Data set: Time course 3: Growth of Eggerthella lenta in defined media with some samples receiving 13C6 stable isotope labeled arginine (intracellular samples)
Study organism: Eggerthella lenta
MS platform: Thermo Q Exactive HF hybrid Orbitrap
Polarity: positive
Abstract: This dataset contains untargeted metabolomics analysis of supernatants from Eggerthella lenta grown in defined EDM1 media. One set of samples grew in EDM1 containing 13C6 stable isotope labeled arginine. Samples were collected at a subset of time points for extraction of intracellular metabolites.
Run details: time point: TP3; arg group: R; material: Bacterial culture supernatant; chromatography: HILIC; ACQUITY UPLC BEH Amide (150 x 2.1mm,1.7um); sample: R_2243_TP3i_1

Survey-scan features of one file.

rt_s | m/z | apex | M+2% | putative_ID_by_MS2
62 | 116.1071 | 1.8e7 | - |
62 | 145.1701 | 8.0e6 | - |
62 | 144.1385 | 3.1e6 | - |
62 | 318.7925 | 2.2e6 | - |
62 | 74.0946 | 1.9e6 | - |
62 | 117.1387 | 1.6e6 | - |
62 | 213.1966 | 1.5e6 | - |
62 | 141.9526 | 1.1e6 | - |
62 | 173.2014 | 1.1e6 | - |
62 | 70.0652 | 9.6e5 | - |
62 | 73.0762 | 9.2e5 | - |
63 | 144.9823 | 5.6e7 | 45 |
63 | 97.9689 | 2.5e7 | 1 |
63 | 287.8892 | 2.4e7 | - |
63 | 113.9638 | 8.9e6 | - |
63 | 526.4321 | 8.0e6 | - |
63 | 512.4165 | 5.8e6 | - |
63 | 139.9635 | 5.7e6 | - |
63 | 105.9539 | 4.3e6 | - |
63 | 207.1594 | 3.5e6 | - |
63 | 143.9593 | 3.3e6 | - |
63 | 121.9663 | 3.3e6 | - |
63 | 584.4739 | 3.0e6 | - |
63 | 140.9619 | 2.9e6 | 92 |
63 | 252.2172 | 2.1e6 | - |
63 | 72.9372 | 1.8e6 | - |
63 | 558.4219 | 1.6e6 | - |
63 | 392.7927 | 1.5e6 | - |
63 | 95.9735 | 1.5e6 | - |
63 | 145.9546 | 1.4e6 | - |
63 | 123.9645 | 1.3e6 | - |
63 | 98.9615 | 1.3e6 | - |
63 | 264.8732 | 1.2e6 | - |
63 | 131.9619 | 1.2e6 | - |
63 | 286.8920 | 1.1e6 | - |
63 | 100.9321 | 9.5e5 | - |
64 | 460.2700 | 8.8e7 | - |
64 | 432.2387 | 3.2e7 | 4 |
64 | 415.2120 | 1.3e7 | - |
64 | 159.9694 | 9.3e6 | - |
64 | 570.4583 | 7.0e6 | - |
64 | 488.3013 | 4.3e6 | - |
64 | 305.8997 | 2.3e6 | - |
64 | 163.1331 | 1.7e6 | - |
64 | 119.0857 | 1.6e6 | - |
64 | 500.3801 | 1.4e6 | - |
64 | 453.1681 | 1.0e6 | - |
64 | 228.1961 | 2.9e7 | - |
64 | 279.0937 | 1.5e7 | - |
64 | 273.2540 | 1.1e7 | - |
64 | 614.4846 | 7.7e6 | - |
64 | 556.4427 | 4.3e6 | - |
64 | 214.0803 | 2.3e6 | - |
64 | 628.5001 | 2.2e6 | - |
64 | 442.3380 | 1.9e6 | - |
65 | 214.1802 | 5.4e6 | - |
65 | 658.5109 | 4.9e6 | - |
65 | 600.4689 | 3.7e6 | - |
65 | 404.2072 | 3.5e6 | - |
65 | 259.2384 | 2.3e6 | - |
65 | 387.1807 | 1.7e6 | - |
65 | 672.5264 | 1.6e6 | - |
65 | 171.1493 | 1.2e6 | - |
66 | 219.1875 | 3.6e7 | - |
66 | 384.2959 | 2.4e6 | - |
66 | 644.4951 | 2.3e6 | - |
66 | 702.5371 | 2.2e6 | - |
66 | 152.1072 | 1.2e6 | - |
66 | 678.4735 | 9.0e5 | - |
66 | 214.0741 | 8.0e5 | - |
66 | 251.1857 | 1.2e7 | - |
66 | 309.2274 | 3.1e6 | - |
66 | 100.0758 | 2.9e6 | - |
66 | 296.2436 | 2.0e6 | - |
66 | 326.2541 | 1.6e6 | - |
66 | 722.4991 | 1.6e6 | - |
66 | 780.5409 | 1.5e6 | - |
66 | 746.5633 | 1.3e6 | - |
66 | 200.1646 | 1.3e6 | - |
66 | 688.5217 | 1.3e6 | - |
66 | 700.4854 | 1.2e6 | - |
66 | 758.5277 | 1.2e6 | - |
66 | 426.3246 | 1.0e6 | - |
66 | 732.5475 | 9.8e5 | - |
66 | 736.5140 | 9.4e5 | - |
67 | 256.3002 | 7.7e7 | 1 | C17H38N+
67 | 304.3003 | 1.5e7 | - | C21H38N [M]+
67 | 194.1179 | 1.3e7 | - |
67 | 270.3159 | 1.2e7 | - |
67 | 332.3316 | 1.2e7 | - |
67 | 341.2803 | 6.9e6 | - | CUDA (internal standard), C19H36N2O3 [M+H]+
67 | 172.1334 | 5.9e6 | - |
67 | 299.3506 | 4.3e6 | - |
67 | 216.1960 | 3.4e6 | - |
67 | 193.1437 | 3.3e6 | - |
67 | 284.3315 | 2.7e6 | - |
67 | 788.5380 | 1.9e6 | - |
67 | 766.5248 | 1.8e6 | - |
67 | 744.5115 | 1.7e6 | - |
67 | 238.2016 | 1.4e6 | - |
